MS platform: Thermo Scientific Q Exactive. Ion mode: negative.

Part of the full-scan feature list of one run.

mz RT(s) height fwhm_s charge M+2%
693.439 1031 1.8e5 4 - -
652.438 1031 1.6e5 6 - -
435.952 1031 1.6e5 11 - -
480.964 1031 1.4e5 6 - -
322.001 1032 3.6e5 16 - -
520.974 1032 1.5e5 5 - -
265.075 1032 1.2e5 5 - -
573.956 1033 3.1e5 8 - -
236.065 1033 2.2e5 12 - -
528.932 1033 2.1e5 10 - -
655.959 1033 2.1e5 12 - -
422.968 1033 2.1e5 7 - -
137.028 1033 2.0e5 4 - -
551.975 1033 1.6e5 3 - -
221.031 1033 1.5e5 5 - -
213.086 1033 1.2e5 4 - -
140.981 1033 1.2e5 6 - -
692.939 1033 3.3e5 6 - -
120.017 1033 3.0e5 12 - -
346.011 1033 2.4e5 14 - -
614.958 1033 2.3e5 12 - -
410.004 1033 2.2e5 2 - -
171.027 1033 1.9e5 11 - -
487.001 1033 1.8e5 10 - -
522.955 1033 1.7e5 7 - -
554.462 1033 1.5e5 6 - -
141.054 1033 1.3e5 8 - -
92.034 1033 1.2e5 4 - -
836.978 1034 3.7e5 18 - -
734.440 1034 2.8e5 4 - -
442.965 1034 2.5e5 10 - -
677.467 1034 2.2e5 7 - -
636.994 1034 2.1e5 6 - -
199.170 1034 1.6e5 5 - -
510.017 1034 1.5e5 15 - -
860.938 1034 1.5e5 11 - -
578.452 1034 1.5e5 4 - -
521.966 1034 1.3e5 8 - -
140.910 1034 1.1e5 13 - -
669.979 1034 2.8e5 5 - -
344.814 1034 2.2e5 7 - -
823.984 1034 1.8e5 3 - -
546.974 1034 1.7e5 3 - -
212.091 1034 1.5e5 15 - -
135.045 1034 1.3e5 3 - -
908.918 1034 1.3e5 3 - -
126.905 1034 7.0e4 4 - -
396.972 1035 2.9e5 20 - -
602.977 1035 2.5e5 17 - -
558.455 1035 2.1e5 11 - -
620.968 1035 1.7e5 5 - -
663.917 1035 1.4e5 7 - -
225.994 1035 1.8e5 8 - -
942.942 1035 1.8e5 10 - -
710.968 1036 3.1e5 5 - -
478.975 1036 2.6e5 13 - -
486.007 1036 2.6e5 15 - -
340.990 1036 1.9e5 17 - -
660.955 1036 1.8e5 8 - -
197.049 1036 1.8e5 9 - -
101.011 1036 1.6e5 5 - -
128.005 1036 3.5e5 29 - -
183.014 1036 3.3e5 26 - -
610.936 1036 3.3e5 9 - -
553.960 1036 3.2e5 11 - -
587.964 1036 2.6e5 8 - -
525.469 1036 2.6e5 16 - -
764.941 1036 2.0e5 12 - -
307.998 1036 1.8e5 3 - -
410.722 1036 1.5e5 8 - -
144.976 1036 9.1e4 6 - -
223.058 1036 8.3e4 7 - -
868.925 1037 3.7e5 20 - -
604.958 1037 1.9e5 12 - -
404.998 1037 1.9e5 3 - -
566.971 1038 1.9e5 11 - -
426.737 1038 1.6e5 15 - -
240.992 1038 8.0e4 4 - -
651.937 1038 4.1e5 15 - -
659.953 1038 3.8e5 20 - -
628.966 1038 3.2e5 17 - -
592.977 1038 2.9e5 9 - -
493.985 1038 2.7e5 14 - -
813.016 1038 2.4e5 7 - -
770.948 1038 2.2e5 9 - -
792.976 1038 2.1e5 5 - -
643.979 1038 2.0e5 5 - -
826.915 1038 1.8e5 13 - -
534.981 1038 1.8e5 4 - -
464.471 1038 1.7e5 4 - -
700.955 1039 4.0e5 6 - -
536.948 1039 3.2e5 12 - -
636.994 1039 3.2e5 11 - -
669.967 1039 3.0e5 3 2 -
390.001 1039 2.1e5 8 - -
493.492 1039 3.6e5 5 - -
742.959 1039 2.7e5 8 - -
705.986 1039 2.4e5 11 2 -
140.009 1039 2.1e5 7 - -
816.444 1039 1.9e5 8 - -
